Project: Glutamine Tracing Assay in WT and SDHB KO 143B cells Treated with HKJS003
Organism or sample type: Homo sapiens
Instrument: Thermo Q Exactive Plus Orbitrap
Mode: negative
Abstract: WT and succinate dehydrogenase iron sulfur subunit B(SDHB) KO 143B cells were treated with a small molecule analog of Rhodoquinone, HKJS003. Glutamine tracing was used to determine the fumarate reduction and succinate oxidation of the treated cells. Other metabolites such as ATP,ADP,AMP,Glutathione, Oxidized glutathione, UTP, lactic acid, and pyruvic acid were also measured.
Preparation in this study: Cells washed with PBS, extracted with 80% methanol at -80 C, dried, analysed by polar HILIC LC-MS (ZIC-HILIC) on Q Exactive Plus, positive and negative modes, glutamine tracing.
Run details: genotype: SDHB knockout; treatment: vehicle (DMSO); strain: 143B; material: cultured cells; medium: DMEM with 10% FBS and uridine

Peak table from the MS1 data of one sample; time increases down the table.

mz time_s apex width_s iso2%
425.121 291 1.2e5 9 -
166.078 291 1.0e5 13 -
434.142 291 9.4e4 13 -
180.033 291 6.5e4 10 -
308.063 292 9.0e4 13 -
178.017 292 6.1e4 14 -
425.014 292 6.1e4 17 -
584.273 292 7.7e4 16 -
289.068 292 6.6e4 14 -
125.035 294 4.1e5 11 -
138.066 294 3.6e5 27 -
569.255 294 3.5e5 17 6
281.036 294 3.4e5 13 -
161.046 294 3.1e5 10 -
200.056 294 2.8e5 16 -
134.071 294 2.7e5 26 -
117.020 294 2.6e5 10 -
94.003 294 2.5e5 10 -
351.133 294 2.4e5 17 -
140.046 294 1.5e5 10 -
541.223 294 1.5e5 14 -
430.123 294 1.5e5 12 -
151.062 294 1.4e5 10 -
104.024 294 1.4e5 13 -
98.035 294 1.4e5 13 -
153.030 294 1.3e5 23 -
185.046 294 9.7e4 10 -
97.003 294 9.3e4 11 -
152.034 294 9.1e4 16 -
117.045 294 8.8e4 11 -
207.088 294 7.8e4 7 -
93.045 294 6.0e4 22 -
231.100 294 5.3e4 10 -
385.071 294 5.2e4 10 -
265.044 294 2.9e5 20 -
487.132 294 1.8e5 11 -
146.035 295 4.0e5 10 -
116.024 295 3.9e5 9 -
110.024 295 3.8e5 14 -
187.062 295 3.7e5 26 -
